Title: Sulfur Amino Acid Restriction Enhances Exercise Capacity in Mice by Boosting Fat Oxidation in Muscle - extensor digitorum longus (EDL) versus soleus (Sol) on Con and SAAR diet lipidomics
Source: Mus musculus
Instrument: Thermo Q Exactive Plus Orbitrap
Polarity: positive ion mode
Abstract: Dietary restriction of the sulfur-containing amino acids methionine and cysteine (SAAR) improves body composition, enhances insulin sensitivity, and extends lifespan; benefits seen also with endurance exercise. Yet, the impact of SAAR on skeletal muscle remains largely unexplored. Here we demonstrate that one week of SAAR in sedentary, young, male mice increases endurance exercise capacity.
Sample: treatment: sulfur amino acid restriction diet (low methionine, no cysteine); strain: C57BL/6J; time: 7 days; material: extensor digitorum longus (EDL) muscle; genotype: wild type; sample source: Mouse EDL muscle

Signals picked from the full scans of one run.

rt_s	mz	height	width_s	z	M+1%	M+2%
409	616.464	3.5e5	22	-	-	-
410	311.185	3.5e5	12	-	-	-
414	537.879	1.8e6	70	1	17	3
414	344.279	3.3e5	10	1	18	-
414	535.884	3.3e5	70	-	-	-
416	674.505	4.9e5	16	1	32	-
417	304.300	2.7e6	10	1	22	2
419	489.225	8.6e5	15	1	31	-
420	484.270	3.6e6	16	1	33	4
420	478.281	4.9e5	16	1	28	-
423	732.547	6.2e5	13	1	36	9
423	295.227	3.3e5	39	-	-	-
425	458.181	1.1e6	22	1	26	-
426	358.201	6.9e6	22	1	24	2
426	363.156	6.4e5	20	1	22	-
428	343.295	2.4e6	13	1	18	-
429	370.295	7.6e5	10	1	21	-
429	295.190	5.5e5	12	1	17	-
429	337.237	3.6e5	10	1	24	-
430	277.180	1.6e7	9	1	19	1
430	299.162	2.5e6	9	1	16	-
430	790.589	6.7e5	12	1	45	10
430	376.284	4.7e5	9	1	26	-
430	279.231	4.4e5	25	1	19	-
430	297.242	3.5e5	20	1	21	-
432	304.285	4.4e5	17	1	18	-
435	316.321	2.7e6	23	1	21	-
436	484.255	3.5e5	12	1	26	-
439	423.214	1.7e6	14	1	23	-
439	848.631	6.5e5	12	1	47	13
439	446.290	5.8e5	13	1	30	-
441	418.259	6.3e6	14	1	26	3
441	251.164	1.0e6	14	1	17	-
441	500.337	8.4e5	14	1	33	-
441	396.311	5.1e5	10	1	23	-
441	660.353	3.5e5	12	1	45	-
442	512.416	3.2e5	10	1	28	-
443	332.331	2.4e6	10	1	23	3
443	597.937	1.2e6	77	-	-	-
443	319.227	8.3e5	13	1	20	-
443	448.269	7.9e5	13	1	26	-
443	431.243	6.5e5	14	1	22	-
443	424.363	4.2e5	12	1	23	18
443	468.390	3.9e5	10	1	24	-
443	555.890	3.5e5	103	-	-	-
443	363.310	3.5e5	10	1	18	-
443	453.225	3.4e5	14	1	21	-
445	460.294	7.2e5	10	1	19	-
445	319.284	5.8e5	13	1	20	-
445	906.673	5.0e5	12	1	49	13
445	504.320	4.7e5	12	1	21	-
445	423.241	4.4e5	12	1	18	-
445	380.337	4.0e5	10	1	21	-
445	336.311	3.8e5	10	1	18	-
445	416.268	3.6e5	10	1	20	-
446	440.268	2.7e6	13	1	20	4
446	372.311	1.6e6	10	1	22	-
446	297.082	1.4e6	9	1	7	14
446	299.062	8.5e5	9	-	-	-
446	337.075	6.5e5	9	-	-	-
446	445.223	4.7e5	13	1	20	-
446	660.490	3.5e5	12	1	34	-
448	616.463	4.5e5	14	1	36	-
448	281.051	3.5e5	9	-	-	-
451	258.279	5.2e6	12	1	18	1
451	720.411	3.4e5	10	1	48	-
451	964.715	3.2e5	12	1	53	17
452	478.316	6.4e6	12	1	30	4
452	293.174	1.5e6	9	1	18	-
452	560.395	6.0e5	12	1	35	-
452	572.437	5.3e5	12	1	30	-
454	483.272	1.6e6	12	1	22	-
454	461.290	7.0e5	12	1	27	-
454	422.326	4.1e5	10	1	33	-
454	506.348	4.0e5	10	1	34	-
455	528.411	6.5e5	12	1	26	-
455	288.253	5.8e5	13	1	16	-
455	326.378	5.4e5	10	1	23	-
456	466.259	3.3e6	12	1	32	5
456	422.224	1.6e6	13	1	31	4
456	277.180	1.6e6	12	1	18	-
456	436.240	9.9e5	13	1	30	4
456	299.162	8.2e5	10	1	17	-
456	471.214	7.7e5	12	1	32	-
456	548.337	5.1e5	12	1	38	-
456	450.256	3.4e5	13	1	31	-
458	398.326	3.3e6	9	1	25	2
459	284.331	1.4e6	12	1	21	-
459	484.384	7.1e5	12	1	26	-
459	269.247	4.4e5	10	1	16	-
461	371.327	1.6e6	10	1	22	-
461	298.347	1.1e6	10	1	21	-
462	498.400	1.0e6	13	1	26	-
462	440.358	8.9e5	25	1	21	-
462	269.211	6.7e5	15	1	17	-
462	810.558	3.5e5	12	1	43	11
465	766.531	6.0e5	12	1	40	9
465	630.479	3.3e5	10	1	28	-
467	546.286	7.4e5	15	1	36	6
468	315.195	3.5e6	9	1	20	2
468	526.317	2.2e6	10	1	37	6
468	722.505	9.3e5	10	1	38	9
468	531.272	5.8e5	10	1	31	-
468	396.332	5.2e5	12	1	19	-
468	551.241	3.5e5	12	1	32	-
468	337.177	3.2e5	9	1	23	-
470	586.453	4.1e5	10	1	31	-
470	402.357	3.7e5	9	1	20	-
471	424.342	5.1e6	10	1	28	3
471	556.442	1.5e6	12	1	31	5
471	678.479	1.2e6	12	1	36	10
473	297.082	1.6e6	9	1	6	13
473	371.101	7.7e5	9	1	22	16
473	299.062	6.9e5	9	-	-	-
473	542.427	5.0e5	12	1	28	-
473	411.094	4.4e5	9	1	22	14
473	434.170	3.5e5	9	1	20	-
473	389.112	3.4e5	9	1	16	-
475	512.301	1.6e6	15	1	33	5
475	634.453	1.4e6	10	1	38	7
475	517.256	6.2e5	13	1	33	-
475	594.379	3.3e5	13	1	49	-
477	316.284	6.9e5	13	1	19	-
477	335.125	4.4e5	7	1	19	-
477	732.547	3.4e5	13	1	40	-
480	305.247	2.3e6	10	1	20	2
480	590.427	1.4e6	12	1	33	7
480	287.237	1.2e6	9	-	-	-
480	688.520	5.9e5	12	1	31	-
480	642.343	5.3e5	12	1	43	10
480	301.141	4.1e5	13	1	17	-
480	327.229	3.7e5	9	1	20	-
481	614.484	2.4e6	12	1	34	7
483	400.342	1.1e7	10	1	25	3
483	537.879	2.1e6	6	1	17	-
483	597.937	1.7e6	6	1	21	-
483	644.494	8.9e5	13	1	31	6
483	555.890	5.9e5	6	-	-	-
483	574.316	5.8e5	12	1	36	9
483	454.374	5.5e5	10	1	25	-
483	535.884	3.9e5	6	-	-	-
483	595.941	3.2e5	6	-	-	-
484	546.400	1.4e6	12	1	33	5
487	600.468	1.2e6	13	1	35	6
487	520.340	5.7e5	16	1	26	-
489	463.356	1.3e6	10	1	25	3
489	410.347	4.6e5	10	1	19	-
489	702.400	3.8e5	10	1	46	11
490	672.526	2.9e6	12	1	38	9
490	502.374	1.2e6	12	1	28	5
490	286.310	3.7e5	10	1	20	-
492	556.442	1.6e6	13	1	31	4
492	430.258	4.0e5	12	1	25	-
493	287.237	1.5e6	15	1	22	-
493	378.336	3.2e5	16	1	26	-
495	426.358	1.0e7	10	1	28	4
495	702.536	4.7e5	13	1	36	7
496	312.362	1.0e6	12	1	21	-
496	458.348	7.4e5	13	1	26	-
498	512.416	1.7e6	12	1	29	4
498	730.568	1.6e6	12	1	41	9
499	403.232	1.3e6	10	1	22	-
499	476.322	6.4e5	10	1	23	-
499	425.214	4.1e5	10	1	20	-
499	293.208	3.7e5	56	-	-	-
499	329.159	3.6e5	10	1	18	-
499	502.337	3.5e5	10	1	25	-
501	658.510	6.7e5	13	1	36	7
502	496.340	5.0e6	10	1	27	4
502	399.358	6.2e5	10	1	22	-
502	518.322	4.2e5	9	1	29	-
504	468.390	1.8e6	10	1	26	6
504	463.131	1.8e6	9	1	31	20
504	371.101	1.6e6	9	1	21	15
504	297.082	1.2e6	9	1	6	13
504	445.120	8.7e5	9	1	31	18
504	508.189	6.6e5	9	1	33	19
504	480.157	5.9e5	9	1	24	21
504	299.062	5.0e5	10	-	-	-
504	485.113	4.0e5	9	1	26	18
505	311.294	7.3e5	10	1	21	-
505	562.236	5.9e5	9	1	41	22
506	490.317	4.7e5	12	1	32	13
506	788.610	3.4e5	10	1	41	12
509	424.363	1.6e6	12	1	23	2
511	570.458	1.3e6	14	1	31	5
514	522.356	4.4e5	11	1	25	-
515	301.216	4.2e5	17	1	21	-
517	526.432	1.6e6	12	1	30	5
519	363.311	7.5e5	11	1	21	-
519	380.337	7.4e5	11	-	-	-
519	341.305	3.3e5	39	1	20	-
523	482.406	1.9e6	12	1	27	4
523	344.316	4.6e5	11	1	22	-
523	672.527	3.2e5	17	1	37	7
528	428.374	3.2e6	9	1	27	4
528	319.284	5.5e5	9	1	19	-
529	628.500	4.6e5	15	1	32	-
531	438.379	1.6e6	12	1	26	3
531	352.321	3.5e5	14	1	23	-
